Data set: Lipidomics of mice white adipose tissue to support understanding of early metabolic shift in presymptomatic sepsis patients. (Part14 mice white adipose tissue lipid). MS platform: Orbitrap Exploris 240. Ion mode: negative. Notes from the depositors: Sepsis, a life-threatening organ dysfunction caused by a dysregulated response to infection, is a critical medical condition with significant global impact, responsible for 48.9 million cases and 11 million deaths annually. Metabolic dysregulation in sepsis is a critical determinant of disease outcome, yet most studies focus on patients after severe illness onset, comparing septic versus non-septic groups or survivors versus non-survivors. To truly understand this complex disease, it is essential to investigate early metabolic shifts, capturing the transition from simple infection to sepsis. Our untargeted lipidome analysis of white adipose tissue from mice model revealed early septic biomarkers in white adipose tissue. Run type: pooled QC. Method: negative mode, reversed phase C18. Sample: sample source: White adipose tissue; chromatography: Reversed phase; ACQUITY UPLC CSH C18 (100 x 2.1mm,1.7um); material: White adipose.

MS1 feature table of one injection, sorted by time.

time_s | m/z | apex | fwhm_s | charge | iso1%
794 | 1040.214 | 8.0e5 | 7 | - | -
794 | 981.226 | 4.1e5 | 5 | - | -
794 | 339.199 | 3.5e5 | 10 | - | -
795 | 995.076 | 1.4e6 | 4 | 1 | 82
795 | 892.176 | 4.3e5 | 3 | - | -
795 | 594.123 | 6.2e5 | 6 | - | -
795 | 1013.091 | 5.9e5 | 4 | - | -
796 | 1289.172 | 1.6e6 | 8 | 1 | 99
796 | 1225.182 | 1.4e6 | 7 | - | -
796 | 1212.157 | 1.0e6 | 16 | - | -
796 | 817.643 | 8.9e5 | 5 | 1 | 56
796 | 1214.156 | 8.8e5 | 13 | 1 | 90
797 | 1058.225 | 1.1e6 | 5 | 1 | 89
797 | 843.659 | 6.2e5 | 5 | - | -
797 | 1326.302 | 4.4e5 | 3 | - | -
797 | 1324.307 | 3.7e5 | 3 | - | -
797 | 880.141 | 2.9e6 | 4 | - | -
797 | 1005.168 | 2.4e6 | 4 | - | -
797 | 950.164 | 1.7e6 | 8 | - | -
797 | 951.160 | 1.6e6 | 8 | - | -
797 | 949.164 | 1.5e6 | 8 | - | -
797 | 1057.225 | 9.6e5 | 6 | - | -
797 | 1293.167 | 9.3e5 | 14 | 1 | 95
797 | 1033.180 | 8.8e5 | 6 | 1 | 55
797 | 1039.213 | 8.3e5 | 7 | - | -
797 | 371.066 | 6.2e5 | 7 | 1 | 37
797 | 1110.118 | 4.4e5 | 6 | - | -
797 | 1203.281 | 3.4e5 | 3 | 1 | 88
798 | 1041.200 | 1.1e6 | 9 | 1 | 80
799 | 1134.227 | 6.0e5 | 5 | 1 | 93
799 | 1250.196 | 3.9e5 | 5 | - | -
799 | 1292.170 | 1.4e6 | 13 | - | -
799 | 1213.154 | 1.3e6 | 14 | - | -
799 | 1239.163 | 8.2e5 | 11 | 1 | 90
799 | 206.973 | 7.0e5 | 21 | - | -
799 | 1216.152 | 6.0e5 | 12 | - | -
799 | 1069.095 | 4.5e5 | 6 | 1 | 83
799 | 1193.095 | 4.4e5 | 10 | - | -
799 | 1368.183 | 3.4e5 | 5 | - | -
800 | 1211.156 | 9.6e5 | 14 | - | -
800 | 1102.189 | 4.6e5 | 8 | - | -
800 | 1161.148 | 3.9e5 | 9 | - | -
801 | 1250.104 | 6.4e5 | 6 | - | -
801 | 1253.101 | 6.1e5 | 7 | - | -
801 | 1249.197 | 3.9e5 | 3 | - | -
801 | 1260.134 | 3.6e5 | 8 | 1 | 95
801 | 818.158 | 8.1e5 | 5 | 1 | 69
801 | 817.158 | 7.0e5 | 5 | - | -
801 | 1313.068 | 4.0e5 | 10 | - | -
801 | 728.107 | 3.5e5 | 3 | - | -
802 | 873.670 | 2.7e6 | 5 | 1 | 46
802 | 1181.201 | 1.1e6 | 4 | - | -
802 | 846.622 | 5.5e5 | 5 | - | -
802 | 609.557 | 4.8e5 | 6 | - | -
802 | 941.656 | 4.3e5 | 5 | - | -
803 | 235.926 | 6.1e5 | 19 | - | -
803 | 1311.162 | 3.6e5 | 7 | - | -
803 | 1115.055 | 3.4e5 | 6 | - | -
803 | 778.575 | 1.9e6 | 4 | 1 | 52
803 | 843.659 | 1.1e6 | 5 | 1 | 67
803 | 1026.019 | 9.4e5 | 4 | - | -
803 | 1026.274 | 8.0e5 | 6 | 1 | 82
803 | 1241.075 | 5.6e5 | 10 | - | -
803 | 1045.178 | 5.2e5 | 10 | - | -
803 | 847.655 | 4.8e5 | 3 | 1 | 72
803 | 1312.069 | 4.1e5 | 15 | - | -
803 | 1105.140 | 4.0e5 | 8 | - | -
804 | 1061.138 | 3.2e6 | 5 | 1 | 106
804 | 953.124 | 2.2e6 | 5 | 1 | 96
804 | 1090.148 | 2.1e6 | 5 | 1 | 67
804 | 1162.053 | 1.9e6 | 5 | 1 | 88
804 | 1160.054 | 1.4e6 | 5 | 1 | 112
804 | 1093.148 | 1.4e6 | 6 | 1 | 75
804 | 1170.084 | 9.5e5 | 5 | 1 | 111
804 | 1252.102 | 8.2e5 | 9 | - | -
804 | 802.575 | 6.2e5 | 3 | 1 | 76
804 | 1251.105 | 6.0e5 | 13 | - | -
804 | 1116.055 | 4.8e5 | 5 | 1 | 106
804 | 1254.101 | 4.4e5 | 7 | - | -
804 | 1240.073 | 4.2e5 | 10 | - | -
804 | 870.622 | 3.5e5 | 5 | - | -
804 | 995.171 | 3.4e5 | 7 | - | -
805 | 1152.024 | 9.7e5 | 4 | 1 | 63
805 | 1150.025 | 7.9e5 | 4 | 1 | 82
805 | 981.116 | 6.0e5 | 6 | 1 | 94
805 | 743.139 | 2.4e6 | 4 | 1 | 62
805 | 1020.221 | 9.4e5 | 3 | 1 | 74
805 | 833.188 | 7.0e5 | 3 | 1 | 54
805 | 941.204 | 3.9e5 | 3 | - | -
806 | 727.107 | 5.2e5 | 6 | - | -
806 | 1249.288 | 4.8e5 | 3 | - | -
806 | 985.228 | 4.1e5 | 3 | - | -
807 | 1302.042 | 3.7e5 | 3 | - | -
807 | 1309.178 | 3.6e5 | 12 | - | -
807 | 1303.205 | 3.5e5 | 3 | - | -
808 | 1090.059 | 2.0e6 | 5 | 1 | 99
808 | 1024.178 | 6.7e5 | 4 | - | -
808 | 1058.092 | 3.5e5 | 3 | - | -
808 | 1030.182 | 3.5e6 | 4 | 1 | 57
808 | 1153.186 | 3.1e6 | 13 | 1 | 76
808 | 1092.057 | 2.9e6 | 5 | 1 | 68
808 | 1204.099 | 1.4e6 | 3 | 1 | 113
808 | 937.200 | 5.1e5 | 3 | - | -
808 | 1055.093 | 4.1e5 | 5 | - | -
809 | 1100.090 | 3.6e6 | 5 | 1 | 103
809 | 1033.183 | 2.6e6 | 4 | 1 | 93
809 | 1110.118 | 2.5e6 | 5 | 1 | 87
809 | 1151.188 | 2.4e6 | 13 | 1 | 108
809 | 1214.133 | 1.3e6 | 3 | 1 | 114
809 | 967.063 | 1.1e6 | 4 | - | -
809 | 1037.191 | 1.1e6 | 4 | 1 | 91
809 | 924.148 | 9.7e5 | 3 | - | -
809 | 967.324 | 8.6e5 | 3 | - | -
809 | 1242.073 | 7.8e5 | 12 | 1 | 72
809 | 1103.170 | 7.5e5 | 7 | - | -
809 | 1183.197 | 7.0e5 | 12 | - | -
809 | 1185.185 | 6.5e5 | 3 | - | -
809 | 1125.176 | 4.4e5 | 5 | 1 | 93
809 | 1115.147 | 3.8e5 | 6 | - | -
809 | 1246.080 | 3.5e5 | 7 | - | -
810 | 1104.158 | 4.0e5 | 6 | - | -
810 | 714.054 | 3.5e5 | 3 | - | -
810 | 680.583 | 9.9e5 | 4 | - | -
810 | 1218.131 | 7.4e5 | 6 | - | -
810 | 1011.133 | 7.0e5 | 3 | - | -
811 | 1040.121 | 1.2e6 | 3 | - | -
811 | 1051.153 | 8.4e5 | 4 | 1 | 67
811 | 1270.224 | 6.5e5 | 5 | - | -
811 | 654.568 | 5.4e5 | 3 | - | -
811 | 1304.205 | 5.0e5 | 3 | 1 | 89
811 | 507.121 | 4.4e5 | 5 | - | -
812 | 595.120 | 3.3e6 | 3 | 1 | 33
812 | 833.189 | 3.2e6 | 3 | 1 | 71
812 | 1042.124 | 1.4e6 | 3 | - | -
812 | 639.128 | 1.1e6 | 3 | 1 | 47
812 | 1032.092 | 1.0e6 | 2 | - | -
812 | 1050.151 | 7.9e5 | 5 | - | -
812 | 849.110 | 7.2e5 | 18 | - | -
812 | 1427.120 | 5.4e5 | 4 | 1 | 109
812 | 1278.101 | 1.5e6 | 3 | - | -
812 | 796.546 | 6.4e5 | 3 | - | -
812 | 249.978 | 6.3e5 | 21 | - | -
812 | 1205.282 | 5.8e5 | 3 | - | -
812 | 1369.153 | 4.6e5 | 3 | - | -
813 | 728.559 | 3.7e6 | 5 | 1 | 54
813 | 1039.211 | 1.2e6 | 3 | 1 | 95
813 | 1129.174 | 7.4e5 | 3 | - | -
813 | 1430.116 | 4.3e5 | 7 | - | -
813 | 758.570 | 3.7e5 | 3 | - | -
813 | 1088.210 | 3.5e5 | 5 | - | -
814 | 921.148 | 2.4e6 | 3 | 1 | 85
814 | 950.165 | 2.2e6 | 3 | - | -
814 | 949.164 | 2.0e6 | 3 | - | -
814 | 1109.249 | 2.0e6 | 2 | 1 | 78
814 | 1084.185 | 7.9e5 | 2 | - | -
814 | 845.152 | 7.0e5 | 4 | 1 | 83
814 | 1135.132 | 4.4e5 | 3 | - | -
814 | 935.201 | 8.8e5 | 6 | 1 | 89
814 | 1234.197 | 8.5e5 | 2 | - | -
815 | 925.662 | 2.3e6 | 5 | 1 | 45
815 | 1239.143 | 8.6e5 | 6 | - | -
816 | 1175.428 | 2.4e6 | 3 | - | -
816 | 1221.183 | 2.1e6 | 4 | 1 | 104
816 | 567.088 | 1.5e6 | 6 | - | -
816 | 778.575 | 1.4e6 | 5 | - | -
816 | 227.494 | 1.3e6 | 5 | - | -
816 | 568.088 | 9.1e5 | 6 | - | -
816 | 955.121 | 7.6e5 | 5 | - | -
816 | 206.997 | 6.8e5 | 3 | - | -
816 | 939.109 | 6.0e5 | 7 | - | -
816 | 299.043 | 2.4e6 | 5 | - | -
816 | 706.599 | 2.1e6 | 4 | 1 | 41
816 | 203.074 | 1.8e6 | 5 | - | -
816 | 201.071 | 1.4e6 | 5 | - | -
816 | 1228.209 | 1.4e6 | 3 | - | -
816 | 1131.133 | 1.3e6 | 5 | 1 | 89
816 | 293.328 | 1.1e6 | 4 | - | -
816 | 1193.098 | 1.0e6 | 5 | - | -
816 | 293.827 | 1.0e6 | 3 | - | -
816 | 1161.149 | 9.8e5 | 6 | - | -
816 | 293.578 | 9.7e5 | 3 | - | -
816 | 294.077 | 8.8e5 | 3 | - | -
816 | 1275.207 | 8.5e5 | 10 | - | -
816 | 850.111 | 7.9e5 | 10 | 1 | 87
817 | 1199.284 | 2.8e6 | 3 | 1 | 115
817 | 1133.133 | 1.8e6 | 5 | 1 | 73
817 | 834.623 | 1.6e6 | 3 | - | -
817 | 803.195 | 1.3e6 | 5 | - | -
817 | 1207.270 | 7.9e5 | 6 | - | -
818 | 937.109 | 1.9e6 | 7 | 1 | 54
818 | 995.079 | 1.3e6 | 5 | 1 | 78
818 | 861.183 | 2.8e6 | 3 | - | -
818 | 862.185 | 2.7e6 | 3 | 1 | 65
818 | 936.111 | 1.9e6 | 7 | - | -
818 | 1272.208 | 1.5e6 | 10 | 1 | 83
818 | 639.127 | 1.5e6 | 3 | 1 | 60
818 | 890.197 | 1.4e6 | 3 | 1 | 85
818 | 899.646 | 1.3e6 | 5 | 1 | 46
818 | 889.197 | 1.1e6 | 3 | - | -
818 | 727.107 | 9.3e5 | 3 | - | -
819 | 935.111 | 1.9e6 | 8 | - | -
819 | 859.204 | 1.0e6 | 3 | 1 | 77
819 | 835.626 | 5.1e5 | 3 | - | -
819 | 1151.188 | 2.4e6 | 5 | 1 | 110
819 | 1254.147 | 1.4e6 | 10 | - | -
819 | 1256.144 | 1.2e6 | 10 | - | -
819 | 1184.196 | 5.1e5 | 3 | - | -
819 | 1212.153 | 5.0e5 | 8 | - | -
819 | 1258.143 | 4.5e5 | 5 | - | -
819 | 1211.152 | 3.8e5 | 7 | - | -
820 | 1213.156 | 6.5e5 | 7 | 1 | 89
820 | 325.184 | 4.1e5 | 15 | - | -
820 | 1413.159 | 3.3e5 | 6 | - | -
821 | 844.651 | 9.8e5 | 4 | 1 | 48
821 | 1129.261 | 6.0e5 | 4 | 1 | 89
821 | 958.228 | 3.5e5 | 3 | - | -
821 | 1262.179 | 1.4e6 | 12 | 1 | 113
821 | 1274.205 | 1.3e6 | 11 | - | -
821 | 1324.106 | 9.4e5 | 5 | 1 | 116
821 | 1276.205 | 6.1e5 | 7 | 1 | 72
821 | 860.637 | 5.7e5 | 6 | 1 | 52
821 | 1357.078 | 3.3e5 | 3 | - | -
822 | 1371.146 | 9.4e5 | 8 | - | -
822 | 1289.173 | 9.1e5 | 7 | - | -
822 | 1292.173 | 7.8e5 | 7 | 1 | 73
822 | 1386.163 | 6.9e5 | 5 | - | -
822 | 683.527 | 6.2e5 | 3 | - | -
822 | 235.926 | 6.0e5 | 15 | - | -
822 | 249.978 | 5.9e5 | 16 | - | -
822 | 754.576 | 5.3e5 | 5 | 1 | 43
822 | 1145.185 | 4.4e5 | 7 | 1 | 111
822 | 1389.164 | 4.4e5 | 11 | 1 | 64
822 | 1385.163 | 4.3e5 | 10 | - | -
822 | 1326.304 | 4.2e5 | 6 | - | -
822 | 886.653 | 4.0e5 | 12 | - | -
822 | 1393.287 | 3.8e5 | 6 | 1 | 44
822 | 1278.298 | 3.8e5 | 8 | - | -
822 | 844.605 | 3.5e5 | 6 | - | -
823 | 1009.130 | 1.5e6 | 12 | 1 | 98
823 | 1103.182 | 1.1e6 | 7 | - | -
823 | 206.973 | 7.7e5 | 15 | - | -
823 | 371.066 | 6.2e5 | 10 | - | -
823 | 445.084 | 3.6e5 | 14 | - | -
823 | 1206.061 | 2.4e6 | 4 | 1 | 96
823 | 1205.060 | 1.7e6 | 5 | - | -
823 | 1329.194 | 1.0e6 | 14 | - | -
823 | 1251.066 | 8.5e5 | 5 | 1 | 117
823 | 1084.148 | 5.9e5 | 3 | - | -
823 | 1331.198 | 3.6e5 | 13 | 1 | 58
824 | 1295.108 | 9.7e5 | 5 | 1 | 112
824 | 1379.221 | 5.9e5 | 16 | - | -
824 | 1065.222 | 5.6e5 | 3 | - | -
824 | 1067.221 | 3.8e5 | 3 | - | -
825 | 1085.218 | 1.0e6 | 5 | 1 | 104
825 | 1381.219 | 6.8e5 | 16 | - | -
825 | 968.229 | 2.6e6 | 3 | 1 | 93
825 | 521.083 | 2.5e6 | 5 | 1 | 49
825 | 861.183 | 1.9e6 | 4 | 1 | 82
825 | 1191.098 | 1.3e6 | 5 | 1 | 93
825 | 1338.069 | 1.2e6 | 5 | 1 | 95
825 | 661.110 | 9.1e5 | 5 | 1 | 58
825 | 1051.150 | 7.6e5 | 4 | 1 | 74
825 | 1025.240 | 7.0e5 | 16 | - | -
825 | 1324.308 | 6.3e5 | 3 | 1 | 85
825 | 1027.243 | 6.1e5 | 5 | - | -
825 | 977.231 | 5.9e5 | 5 | 1 | 98
825 | 311.169 | 5.5e5 | 15 | - | -
825 | 910.654 | 4.7e5 | 3 | - | -
825 | 1323.306 | 4.7e5 | 6 | - | -
825 | 1024.214 | 4.4e5 | 3 | - | -
825 | 1041.125 | 4.1e5 | 4 | 1 | 87
825 | 1040.124 | 3.6e5 | 5 | - | -
825 | 835.187 | 3.5e5 | 3 | - | -
826 | 1337.067 | 7.9e5 | 6 | - | -
826 | 1075.170 | 7.9e5 | 3 | - | -
826 | 1050.150 | 6.9e5 | 4 | - | -
826 | 833.188 | 6.0e5 | 4 | - | -
826 | 709.543 | 4.2e5 | 4 | - | -
826 | 1224.126 | 3.6e5 | 5 | - | -
826 | 1439.188 | 3.4e5 | 14 | - | -
827 | 880.124 | 6.1e5 | 3 | 1 | 62
827 | 877.125 | 1.5e6 | 3 | - | -
827 | 1427.119 | 1.2e6 | 12 | - | -
827 | 1203.282 | 7.3e5 | 3 | 1 | 120
827 | 1432.116 | 7.1e5 | 14 | - | -
827 | 787.073 | 5.5e5 | 5 | 1 | 64
827 | 1304.210 | 5.0e5 | 14 | 1 | 88
827 | 1077.187 | 4.8e5 | 4 | 1 | 99
827 | 1215.137 | 4.1e5 | 3 | - | -
828 | 1039.215 | 3.3e6 | 6 | 1 | 94
828 | 1174.110 | 4.1e5 | 3 | - | -
828 | 1076.187 | 3.7e5 | 5 | - | -
828 | 1176.107 | 3.3e5 | 3 | - | -
829 | 1323.106 | 1.2e6 | 4 | 1 | 117
829 | 638.573 | 8.6e5 | 4 | 1 | 47
829 | 710.630 | 5.8e5 | 4 | 1 | 41
829 | 772.585 | 4.8e5 | 5 | 1 | 65
829 | 854.672 | 1.2e6 | 3 | 1 | 41
829 | 1069.277 | 9.9e5 | 3 | 1 | 77
829 | 684.570 | 5.3e5 | 4 | 1 | 48
829 | 1441.189 | 4.9e5 | 13 | 1 | 82
829 | 1144.130 | 3.7e5 | 4 | - | -
829 | 1352.125 | 3.6e5 | 13 | - | -
830 | 1093.220 | 3.6e6 | 4 | 1 | 70
830 | 567.088 | 3.5e6 | 3 | 1 | 47
830 | 461.116 | 3.4e6 | 3 | 1 | 34
830 | 1091.222 | 3.0e6 | 4 | 1 | 105
830 | 694.599 | 2.5e6 | 4 | 1 | 43
830 | 803.105 | 2.0e6 | 4 | - | -
830 | 805.104 | 1.5e6 | 3 | 1 | 43
830 | 893.155 | 1.2e6 | 5 | - | -
830 | 859.690 | 1.1e6 | 4 | 1 | 49
830 | 1012.128 | 8.0e5 | 4 | 1 | 48
830 | 790.144 | 5.5e5 | 3 | - | -
830 | 595.099 | 4.3e5 | 3 | - | -
830 | 1389.004 | 3.6e5 | 6 | - | -
830 | 1071.095 | 3.4e5 | 16 | - | -
830 | 509.119 | 3.3e5 | 4 | - | -
830 | 1379.110 | 3.3e5 | 7 | 1 | 119
830 | 1145.093 | 3.3e6 | 5 | - | -
830 | 1247.218 | 2.3e6 | 5 | 1 | 123
830 | 804.106 | 1.7e6 | 4 | - | -
830 | 894.156 | 1.3e6 | 3 | 1 | 77
830 | 1009.130 | 1.3e6 | 5 | - | -
830 | 507.121 | 1.2e6 | 3 | - | -
830 | 1390.003 | 5.1e5 | 5 | 1 | 100
830 | 833.674 | 4.2e5 | 4 | - | -
830 | 1186.327 | 4.0e5 | 3 | 1 | 106
830 | 1398.031 | 3.4e5 | 8 | 1 | 104
831 | 1163.218 | 2.2e6 | 4 | 1 | 68
831 | 828.657 | 9.4e5 | 4 | 1 | 47
831 | 1279.296 | 8.5e5 | 4 | 1 | 90
831 | 1474.125 | 6.0e5 | 7 | 1 | 97
831 | 1373.153 | 3.4e5 | 6 | - | -
832 | 1429.117 | 1.7e6 | 20 | - | -
832 | 1473.345 | 1.0e6 | 3 | 1 | 55
832 | 1414.162 | 7.9e5 | 4 | 1 | 87
832 | 1380.221 | 7.6e5 | 15 | - | -
832 | 1471.344 | 5.3e5 | 3 | 1 | 126
832 | 708.615 | 5.2e5 | 5 | 1 | 53
832 | 1413.158 | 5.0e5 | 5 | - | -
832 | 1433.120 | 4.1e5 | 12 | - | -
832 | 1263.138 | 2.4e6 | 8 | 1 | 117
832 | 1271.224 | 6.4e5 | 16 | - | -
832 | 1353.193 | 5.7e5 | 4 | - | -
832 | 1382.218 | 5.5e5 | 14 | 1 | 66
832 | 1356.190 | 5.0e5 | 3 | - | -
832 | 1216.132 | 4.8e5 | 8 | - | -
832 | 1473.123 | 4.1e5 | 9 | - | -
832 | 1306.208 | 3.7e5 | 14 | - | -
833 | 690.604 | 2.8e6 | 4 | 1 | 51
833 | 1431.116 | 1.1e6 | 19 | - | -
834 | 720.614 | 1.0e6 | 5 | - | -
834 | 1327.188 | 2.9e6 | 10 | - | -
834 | 1326.192 | 2.0e6 | 30 | - | -
834 | 1072.168 | 9.6e5 | 5 | 1 | 61
834 | 664.588 | 9.5e5 | 4 | - | -
835 | 1315.293 | 3.7e6 | 4 | 1 | 130
835 | 1037.233 | 3.5e6 | 4 | 1 | 84
835 | 299.044 | 3.5e6 | 3 | - | -
835 | 1013.198 | 2.3e6 | 12 | - | -
835 | 1273.303 | 1.7e6 | 4 | 1 | 107
835 | 877.212 | 1.3e6 | 3 | 1 | 58
835 | 880.142 | 1.1e6 | 3 | - | -
835 | 1302.224 | 1.1e6 | 3 | 1 | 69
835 | 895.156 | 1.0e6 | 5 | - | -
835 | 312.332 | 8.0e5 | 3 | - | -
835 | 653.088 | 7.8e5 | 5 | - | -
835 | 1332.163 | 7.1e5 | 9 | - | -
835 | 315.058 | 5.3e5 | 3 | - | -
835 | 312.073 | 4.1e5 | 3 | - | -
836 | 1248.500 | 2.7e6 | 4 | - | -
836 | 1248.462 | 2.2e6 | 3 | - | -
836 | 935.111 | 1.7e6 | 4 | - | -
836 | 203.074 | 1.3e6 | 5 | - | -
836 | 201.071 | 1.1e6 | 3 | - | -
836 | 227.493 | 9.8e5 | 4 | - | -
836 | 1293.198 | 8.7e5 | 3 | - | -
836 | 913.661 | 8.2e5 | 5 | - | -
836 | 312.083 | 8.2e5 | 3 | - | -
836 | 312.582 | 5.4e5 | 3 | - | -
836 | 1103.252 | 3.3e6 | 3 | 1 | 59
836 | 1101.262 | 2.8e6 | 3 | 1 | 88
836 | 936.111 | 1.8e6 | 4 | 1 | 79
836 | 1325.195 | 1.5e6 | 30 | - | -
836 | 242.943 | 9.9e5 | 30 | - | -
836 | 304.914 | 5.4e5 | 23 | - | -
837 | 1328.179 | 2.6e6 | 10 | 1 | 78
837 | 1346.223 | 8.6e5 | 3 | 1 | 109
838 | 1011.199 | 2.5e6 | 12 | - | -
838 | 1324.106 | 1.3e6 | 5 | 1 | 68
838 | 672.100 | 1.0e6 | 6 | 1 | 63
838 | 1015.198 | 7.5e5 | 12 | - | -
838 | 1224.132 | 6.6e5 | 3 | - | -
838 | 1154.187 | 6.3e5 | 3 | - | -
838 | 1386.166 | 5.4e5 | 6 | 1 | 117
838 | 1192.098 | 5.3e5 | 3 | - | -
838 | 1150.091 | 5.2e5 | 3 | - | -
838 | 671.099 | 9.4e5 | 8 | - | -
838 | 1323.106 | 8.6e5 | 4 | - | -
